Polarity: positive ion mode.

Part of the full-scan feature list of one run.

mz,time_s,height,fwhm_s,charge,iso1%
145.930,309,1.3e1,6,-,-
154.992,309,2.2e1,5,-,-
159.963,310,1.4e1,6,-,-
171.143,311,4.1e0,4,-,-
970.331,311,2.0e0,3,-,-
114.976,312,9.5e0,4,-,-
149.950,312,3.0e0,4,-,-
137.057,312,3.0e0,4,-,-
550.240,313,1.1e1,6,-,-
115.965,314,1.5e1,6,-,-
417.274,314,4.1e0,4,-,-
111.984,314,2.2e1,5,-,-
141.961,315,3.7e1,18,-,-
131.970,315,5.4e0,4,-,-
140.992,315,3.0e0,4,-,-
112.957,315,1.2e1,4,-,-
158.008,316,1.9e1,3,-,-
401.165,316,1.1e1,4,-,-
858.211,316,8.1e0,4,-,-
115.969,317,1.2e1,7,-,-
143.963,317,7.1e0,4,-,-
605.100,317,1.0e1,5,-,-
156.966,318,1.3e1,9,-,-
469.044,318,1.1e1,5,-,-
112.021,319,1.4e1,7,-,-
139.991,319,8.1e0,3,-,-
138.982,319,4.1e0,3,-,-
845.203,320,1.1e1,4,-,-
114.972,320,8.8e0,7,-,-
184.977,320,6.1e0,5,-,-
102.092,320,4.1e0,10,-,-
102.131,320,3.0e0,4,-,-
133.105,321,2.8e1,4,-,-
191.145,321,2.6e1,4,-,-
154.991,321,1.8e1,5,-,-
126.956,321,7.1e0,8,-,-
492.119,322,3.0e0,2,-,-
469.063,323,3.0e0,4,-,-
169.975,323,1.3e1,8,-,-
129.954,323,6.1e0,3,-,-
169.979,324,1.6e1,4,-,-
241.885,324,7.1e0,6,-,-
837.290,324,6.3e0,2,-,-
145.932,325,1.4e1,5,-,-
775.224,325,8.1e0,4,-,-
142.969,325,6.1e0,3,-,-
111.985,326,2.0e1,15,-,-
102.012,326,7.2e0,11,-,-
100.507,327,1.1e1,12,-,-
111.523,327,7.1e0,7,-,-
159.967,328,1.1e1,3,-,-
303.885,328,8.1e0,4,-,-
110.524,328,4.1e0,4,-,-
171.151,328,6.1e0,4,-,-
829.209,329,9.1e0,4,-,-
156.964,329,1.1e1,7,-,-
130.009,330,8.1e0,8,-,-
142.959,330,7.1e0,5,-,-
771.227,330,2.2e1,4,-,-
115.969,330,1.3e1,5,-,-
158.007,331,1.8e1,5,-,-
672.198,331,1.1e1,3,-,-
221.088,331,2.0e0,4,-,-
139.990,332,1.2e1,4,-,-
143.961,332,9.1e0,8,-,-
801.209,333,3.2e1,3,-,-
433.244,334,1.7e1,2,-,-
100.512,334,7.1e0,5,-,-
159.968,334,1.3e1,3,-,-
114.969,334,9.1e0,9,-,-
831.274,335,7.1e0,2,-,-
142.958,335,3.0e0,5,-,-
176.976,335,2.0e0,5,-,-
172.002,337,9.1e0,5,-,-
149.021,337,3.0e0,8,-,-
139.990,338,1.0e1,2,-,-
102.018,338,8.4e0,6,-,-
111.520,338,8.1e0,7,-,-
111.979,338,1.4e1,3,-,-
494.107,338,5.1e0,5,-,-
880.218,339,6.1e0,4,-,-
100.007,339,3.0e0,3,-,-
102.093,340,8.1e0,4,-,-
117.929,340,4.1e0,5,-,-
183.981,340,2.0e0,3,-,-
149.954,341,1.0e1,3,-,-
569.201,341,5.1e0,4,-,-
741.209,342,1.6e1,3,-,-
145.928,342,1.0e1,3,-,-
100.511,343,1.1e1,5,-,-
131.968,343,5.1e0,6,-,-
102.130,343,5.1e0,3,-,-
580.132,343,4.1e0,4,-,-
111.985,344,1.7e1,6,-,-
126.957,344,5.3e0,4,-,-
493.145,345,1.1e1,5,-,-
171.984,345,6.9e0,4,-,-
114.972,345,1.1e1,3,-,-
599.140,345,2.0e0,4,-,-
213.150,346,3.0e1,4,-,-
